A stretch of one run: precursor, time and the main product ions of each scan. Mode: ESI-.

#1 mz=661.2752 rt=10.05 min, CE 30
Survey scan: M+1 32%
mz,intensity
152.9942,45
171.0060,47
199.1332,100
279.2345,50
433.2383,33

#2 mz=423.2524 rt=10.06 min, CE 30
mz,intensity
255.2332,100

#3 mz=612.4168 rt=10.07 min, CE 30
mz,intensity
247.3194,100
465.1801,75

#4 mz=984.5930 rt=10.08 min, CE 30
mz,intensity
277.2197,85
279.2219,92
379.1269,100
381.1301,62

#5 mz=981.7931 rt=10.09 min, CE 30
mz,intensity
161.0445,4
235.0828,6
277.2174,100
305.0880,4
379.1259,42
397.1360,69
415.1470,12
657.3506,39
675.3621,27
935.5748,8

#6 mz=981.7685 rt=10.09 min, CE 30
mz,intensity
235.0827,4
259.0826,4
277.2176,100
287.0776,5
379.1252,50
397.1360,65
415.1473,8
657.3503,37
675.3621,23
935.5743,9

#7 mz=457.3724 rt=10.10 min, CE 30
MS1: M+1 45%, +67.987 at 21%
mz,intensity
385.3141,100
457.3740,53

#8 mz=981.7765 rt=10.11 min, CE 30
mz,intensity
161.0456,4
235.0826,7
277.2177,100
277.3134,4
287.0758,4
305.0882,5
379.1255,42
397.1361,73
415.1467,11
657.3496,42
675.3613,24
935.5737,9

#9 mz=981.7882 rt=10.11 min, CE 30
mz,intensity
235.0831,7
277.2176,100
305.0881,4
379.1250,42
397.1364,65
415.1464,11
657.3512,38
675.3615,26
935.5763,9

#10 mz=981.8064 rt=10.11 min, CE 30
mz,intensity
179.0557,5
235.0822,7
277.2174,100
305.0892,5
379.1256,40
397.1354,68
415.1458,10
657.3519,38
675.3622,21
935.5749,9

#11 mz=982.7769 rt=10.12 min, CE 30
mz,intensity
179.0555,6
235.0829,5
277.2175,100
278.2210,60
287.0777,4
379.1253,53
380.1286,18
397.1357,76
398.1387,29
415.1469,10
416.1518,7
657.3523,21
658.3549,37
675.3605,15
676.3641,29
936.5765,16

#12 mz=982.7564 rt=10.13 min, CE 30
mz,intensity
235.0832,4
277.2175,100
278.2208,45
287.0770,5
305.0884,4
379.1253,42
380.1289,18
397.1354,72
398.1393,29
415.1465,9
416.1505,5
657.3520,25
658.3531,44
675.3640,14
676.3657,22
936.5789,14

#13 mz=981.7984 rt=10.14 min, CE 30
mz,intensity
235.0823,7
277.2175,100
287.0774,5
379.1249,42
397.1356,72
415.1460,10
657.3506,40
675.3610,24
935.5782,10

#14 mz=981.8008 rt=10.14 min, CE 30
mz,intensity
235.0832,7
277.2175,100
287.0772,4
305.0875,4
379.1258,41
397.1360,64
415.1464,12
657.3492,40
675.3617,25
935.5788,8

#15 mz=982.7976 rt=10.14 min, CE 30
mz,intensity
161.0451,6
235.0829,6
277.2173,100
278.2202,52
287.0785,4
379.1250,47
380.1280,20
397.1363,75
398.1387,27
415.1469,10
416.1469,5
657.3513,18
658.3525,35
675.3590,14
676.3655,24
936.5751,13

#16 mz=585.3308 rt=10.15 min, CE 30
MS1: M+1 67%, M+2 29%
mz,intensity
143.0535,11
159.0845,100

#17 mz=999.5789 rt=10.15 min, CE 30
mz,intensity
888.3456,100

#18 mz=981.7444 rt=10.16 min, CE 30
mz,intensity
235.0830,6
277.2175,100
287.0778,6
379.1252,46
397.1362,75
415.1453,10
657.3506,47
675.3611,32
935.5753,13

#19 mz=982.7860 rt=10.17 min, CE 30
mz,intensity
235.0831,8
277.2173,100
278.2208,47
287.0755,5
305.0868,5
379.1252,46
380.1288,15
397.1359,73
398.1387,31
415.1454,12
416.1484,6
657.3506,30
658.3542,39
675.3619,15
676.3625,28
936.5776,18

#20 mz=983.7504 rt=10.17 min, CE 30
mz,intensity
179.0569,8
235.0813,13
260.0862,5
277.2174,100
278.2215,67
279.2231,25
305.0857,6
379.1255,41
380.1289,31
381.1307,20
397.1359,58
398.1393,45
399.1412,28
415.1447,7
416.1494,15
417.1529,7
657.3519,14
658.3555,30
659.3566,37
676.3666,21
677.3668,27
937.5810,19

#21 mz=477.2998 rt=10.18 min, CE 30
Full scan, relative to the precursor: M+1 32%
mz,intensity
309.2805,100

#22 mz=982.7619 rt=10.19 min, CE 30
mz,intensity
125.0243,4
179.0554,5
235.0814,8
277.2174,100
278.2212,65
287.0766,7
305.0892,5
379.1255,54
380.1278,28
397.1364,71
398.1392,39
415.1455,12
657.3489,23
658.3533,46
675.3601,17
676.3663,30
936.5783,16

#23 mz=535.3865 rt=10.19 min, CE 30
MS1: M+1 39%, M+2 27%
mz,intensity
489.3819,100

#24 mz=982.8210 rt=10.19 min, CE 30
mz,intensity
125.0238,4
161.0448,5
235.0811,6
277.2178,100
278.2206,46
287.0765,5
379.1253,41
380.1285,16
397.1357,61
398.1393,31
415.1477,8
657.3497,18
658.3548,36
675.3635,15
676.3624,21
936.5750,10

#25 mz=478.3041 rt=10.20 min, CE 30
mz,intensity
309.2802,21
310.2835,100

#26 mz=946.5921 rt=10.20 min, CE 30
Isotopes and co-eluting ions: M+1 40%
mz,intensity
100.9339,27
130.9439,100
379.1253,24

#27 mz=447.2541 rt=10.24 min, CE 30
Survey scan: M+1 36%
mz,intensity
279.2337,100

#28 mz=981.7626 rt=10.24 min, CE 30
mz,intensity
125.0246,5
235.0824,7
277.2178,100
379.1249,44
397.1359,71
415.1465,9
657.3502,45
675.3622,26
935.5767,10

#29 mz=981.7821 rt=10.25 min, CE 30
mz,intensity
125.0238,4
179.0573,4
235.0831,6
259.0830,4
277.2173,100
287.0783,5
305.0882,4
379.1256,45
397.1358,70
415.1448,11
657.3506,45
675.3621,24
935.5779,9

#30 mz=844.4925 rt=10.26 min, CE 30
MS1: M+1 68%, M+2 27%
mz,intensity
100.9326,43
130.9439,100

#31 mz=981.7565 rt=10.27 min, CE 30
mz,intensity
125.0231,4
235.0820,5
277.2175,100
287.0753,4
305.0891,4
379.1246,44
397.1359,78
415.1455,14
657.3503,52
675.3613,32
935.5759,10

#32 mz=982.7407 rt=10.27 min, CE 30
mz,intensity
113.0239,5
161.0452,5
235.0818,5
277.2177,100
278.2213,57
287.0789,5
305.0888,7
379.1248,47
380.1274,22
397.1361,76
398.1401,36
415.1477,13
416.1498,5
657.3507,21
658.3556,33
675.3616,15
676.3636,31
936.5807,14

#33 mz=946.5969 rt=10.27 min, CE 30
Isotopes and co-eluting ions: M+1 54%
mz,intensity
100.9333,25
130.9440,100
131.2780,18
134.6431,11

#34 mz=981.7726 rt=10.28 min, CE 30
mz,intensity
235.0816,5
259.0845,4
277.2179,100
277.3129,4
379.1249,43
397.1364,72
415.1457,12
657.3504,47
675.3616,25
935.5767,9

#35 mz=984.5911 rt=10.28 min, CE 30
mz,intensity
277.2176,100
278.2213,65
279.2218,31
380.1269,36
397.1348,37
398.1395,55
399.1408,51
659.3567,33
660.3585,34

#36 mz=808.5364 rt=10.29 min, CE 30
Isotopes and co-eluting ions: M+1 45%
mz,intensity
712.5468,100

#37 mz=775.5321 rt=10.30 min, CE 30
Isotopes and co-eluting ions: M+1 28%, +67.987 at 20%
mz,intensity
135.4559,100

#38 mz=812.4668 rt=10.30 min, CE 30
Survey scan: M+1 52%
mz,intensity
776.4368,78
776.4567,34
812.4610,100

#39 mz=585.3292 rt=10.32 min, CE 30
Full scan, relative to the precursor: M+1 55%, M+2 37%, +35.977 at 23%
mz,intensity
159.0846,100

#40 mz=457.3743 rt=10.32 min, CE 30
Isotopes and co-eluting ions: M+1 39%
mz,intensity
385.3147,100
457.3741,82

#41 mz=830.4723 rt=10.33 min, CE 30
mz,intensity
116.9279,100

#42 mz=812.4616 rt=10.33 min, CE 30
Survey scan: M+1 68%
mz,intensity
776.4353,87
776.4572,25
812.4666,100

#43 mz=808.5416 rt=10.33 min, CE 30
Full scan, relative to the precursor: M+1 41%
mz,intensity
240.9417,15
621.4160,19
712.5433,100
808.5334,57

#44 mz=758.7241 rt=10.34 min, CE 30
mz,intensity
119.0345,6
179.0559,7
532.4749,34
550.4852,15
712.5386,100

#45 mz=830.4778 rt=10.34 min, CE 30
mz,intensity
116.9279,100
181.2687,5
239.4044,6

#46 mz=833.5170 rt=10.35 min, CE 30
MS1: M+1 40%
mz,intensity
833.5154,100

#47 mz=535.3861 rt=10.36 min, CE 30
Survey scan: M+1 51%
mz,intensity
489.3768,100

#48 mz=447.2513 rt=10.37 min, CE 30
mz,intensity
279.2342,100

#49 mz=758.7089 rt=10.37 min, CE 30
mz,intensity
119.0348,6
179.0556,5
532.4744,36
550.4851,17
712.5386,100

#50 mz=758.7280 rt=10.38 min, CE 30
mz,intensity
101.0240,4
119.0344,6
179.0561,7
532.4752,40
550.4855,18
712.5387,100

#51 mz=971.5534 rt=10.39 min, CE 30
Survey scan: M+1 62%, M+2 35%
mz,intensity
971.5471,100

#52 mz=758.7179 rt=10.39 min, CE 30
mz,intensity
119.0350,4
179.0555,8
271.2285,4
532.4753,47
550.4852,18
712.5392,100

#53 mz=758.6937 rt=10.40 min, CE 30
mz,intensity
119.0340,4
179.0558,9
271.2284,4
532.4749,38
550.4841,15
712.5381,100
712.7096,4

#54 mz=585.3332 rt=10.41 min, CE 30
mz,intensity
159.0836,100

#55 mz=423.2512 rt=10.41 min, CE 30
mz,intensity
135.1463,10
184.6593,12
255.2334,100
323.6955,8

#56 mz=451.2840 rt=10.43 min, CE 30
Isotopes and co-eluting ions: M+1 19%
mz,intensity
283.2645,100

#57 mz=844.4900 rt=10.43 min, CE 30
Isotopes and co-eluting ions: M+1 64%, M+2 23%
mz,intensity
100.9332,46
130.9440,100

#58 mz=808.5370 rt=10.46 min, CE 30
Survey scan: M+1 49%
mz,intensity
712.5378,100

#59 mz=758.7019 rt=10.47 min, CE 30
mz,intensity
119.0342,6
179.0560,7
532.4752,38
550.4850,15
712.5386,100

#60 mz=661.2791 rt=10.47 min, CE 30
mz,intensity
152.9962,100
171.0062,70
433.2368,51

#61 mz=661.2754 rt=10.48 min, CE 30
mz,intensity
152.9952,100
171.0061,36

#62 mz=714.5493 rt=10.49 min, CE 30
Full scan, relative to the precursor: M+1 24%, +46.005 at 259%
mz,intensity
110.8202,38
336.8893,51
533.4843,100

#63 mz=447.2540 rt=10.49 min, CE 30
mz,intensity
279.2345,100

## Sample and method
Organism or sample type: Ipomoea batatas
Acquired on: Shimadzu LCMS-9030
Sample: method: reversed-phase C18, negative mode, Shimadzu LCMS-9030 qTOF; extract: 80% methanol; material: leaves; strain: Bellevue; sample source: leaves Biological Replication
Dataset: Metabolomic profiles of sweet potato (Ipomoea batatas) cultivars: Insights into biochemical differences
